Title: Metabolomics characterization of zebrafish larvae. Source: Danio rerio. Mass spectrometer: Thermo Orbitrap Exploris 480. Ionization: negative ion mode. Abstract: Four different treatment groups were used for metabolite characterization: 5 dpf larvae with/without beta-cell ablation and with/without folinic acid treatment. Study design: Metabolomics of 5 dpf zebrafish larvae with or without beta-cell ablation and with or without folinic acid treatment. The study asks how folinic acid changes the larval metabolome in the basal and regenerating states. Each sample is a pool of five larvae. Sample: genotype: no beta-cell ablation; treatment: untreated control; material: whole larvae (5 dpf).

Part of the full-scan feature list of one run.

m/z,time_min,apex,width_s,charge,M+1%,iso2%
96.970,7.64,7.9e6,4,-,-,-
74.025,7.64,3.5e6,2,1,2,-
118.051,7.64,3.0e6,3,1,5,-
133.014,7.64,2.0e6,5,1,4,-
140.012,7.64,1.3e6,6,-,-,-
102.056,7.64,6.4e5,3,-,-,-
182.111,7.67,1.5e6,3,-,-,-
316.117,7.67,1.2e6,3,1,9,-
299.101,7.67,9.9e5,3,1,9,-
302.101,7.67,7.6e5,5,1,9,-
505.988,7.68,1.4e6,6,1,10,-
74.025,7.69,1.0e6,3,-,-,-
118.051,7.70,1.5e6,3,-,-,-
145.062,7.71,2.8e7,5,1,6,1
88.988,7.71,7.2e5,11,-,-,-
214.049,7.73,4.6e6,3,1,6,1
152.073,7.73,2.9e6,5,-,-,-
127.051,7.73,2.3e6,5,1,5,-
243.039,7.73,2.1e6,6,1,5,-
242.080,7.73,1.9e6,8,1,8,1
168.043,7.73,1.3e6,5,1,3,-
225.065,7.73,1.1e6,7,1,7,18
328.128,7.73,1.1e6,3,1,12,-
228.064,7.73,9.8e5,7,1,5,-
280.036,7.73,8.0e5,6,1,5,-
425.081,7.73,6.7e5,5,1,15,9
128.035,7.73,5.7e5,5,1,6,-
118.051,7.75,8.7e5,6,-,-,-
104.035,7.78,7.0e6,5,1,3,1
131.046,7.78,2.3e6,8,1,5,-
103.040,7.85,3.2e6,83,1,4,-
732.305,7.85,2.2e6,5,1,10,-
731.803,7.85,1.3e6,5,1,13,-
155.002,7.85,1.2e6,15,1,3,-
731.301,7.85,6.2e5,5,-,-,-
85.004,7.85,6.0e5,18,1,3,-
815.839,7.93,2.2e6,5,2,141,-
815.337,7.93,1.0e6,6,-,-,-
899.875,7.98,7.6e5,6,-,-,-
85.004,8.02,6.1e5,11,-,-,-
260.125,8.03,5.8e5,6,1,11,-
245.097,8.22,1.5e6,6,-,-,-
221.060,8.22,1.3e6,7,1,9,6
198.106,8.24,3.1e6,6,-,-,-
194.906,8.30,9.3e5,9,-,-,-
96.970,8.37,1.6e6,32,-,-,-
154.062,8.43,3.8e6,18,1,6,-
172.958,8.45,6.3e5,41,-,-,-
194.906,8.91,1.1e6,21,-,-,-
85.004,9.01,5.9e5,12,1,3,-
141.017,9.03,1.1e6,51,-,-,-
141.017,9.09,8.7e5,4,-,-,-
142.975,9.10,1.5e7,11,-,-,-
128.960,9.10,2.3e6,10,1,2,9
144.973,9.10,1.2e6,11,1,3,-
143.970,9.10,9.6e5,11,-,-,-
125.960,9.10,7.4e5,10,-,-,-
103.040,9.13,1.4e6,3,-,-,-
438.904,9.14,1.3e6,10,-,-,-
632.860,9.14,1.2e6,10,-,-,-
648.876,9.14,1.1e6,9,-,-,-
534.883,9.16,2.1e6,10,1,15,39
156.991,9.20,1.0e8,12,1,5,8
352.945,9.20,2.3e7,9,1,8,21
450.922,9.20,1.3e7,9,1,12,28
254.968,9.20,1.0e7,11,1,6,15
338.929,9.20,7.4e6,11,1,5,20
139.976,9.20,5.9e6,9,1,3,7
548.899,9.20,5.4e6,9,1,13,34
436.906,9.20,4.9e6,9,-,-,-
646.876,9.20,2.7e6,9,1,17,-
335.930,9.20,2.2e6,10,1,9,22
240.952,9.20,2.0e6,13,1,5,18
324.914,9.20,1.2e6,13,1,4,-
433.907,9.20,1.1e6,9,1,8,27
422.891,9.20,1.1e6,11,1,7,34
744.853,9.20,1.1e6,9,1,16,54
336.971,9.39,8.5e5,5,1,8,12
142.020,9.41,8.4e5,3,-,-,-
85.004,9.45,6.3e5,10,-,-,-
141.017,9.46,5.1e7,8,1,4,1
127.001,9.46,1.2e7,9,1,3,1
124.002,9.46,9.0e6,9,1,3,1
320.997,9.46,3.1e6,5,1,9,7
112.986,9.46,1.4e6,9,1,3,-
238.994,9.46,1.4e6,8,1,7,8
306.981,9.46,1.2e6,10,1,9,6
223.020,9.47,1.5e7,7,1,6,1
209.004,9.47,3.8e6,9,1,5,1
109.986,9.47,1.1e6,12,1,3,-
127.997,9.47,7.9e5,10,-,-,-
305.023,9.49,1.6e7,7,1,8,2
387.026,9.49,8.9e6,5,1,10,2
291.007,9.49,6.2e6,7,1,6,1
373.010,9.49,4.5e6,7,1,7,3
469.029,9.49,3.8e6,5,1,13,2
403.000,9.49,2.6e6,5,1,11,8
455.013,9.49,2.2e6,7,1,12,2
485.003,9.49,1.5e6,5,1,16,10
551.032,9.49,1.5e6,5,1,14,5
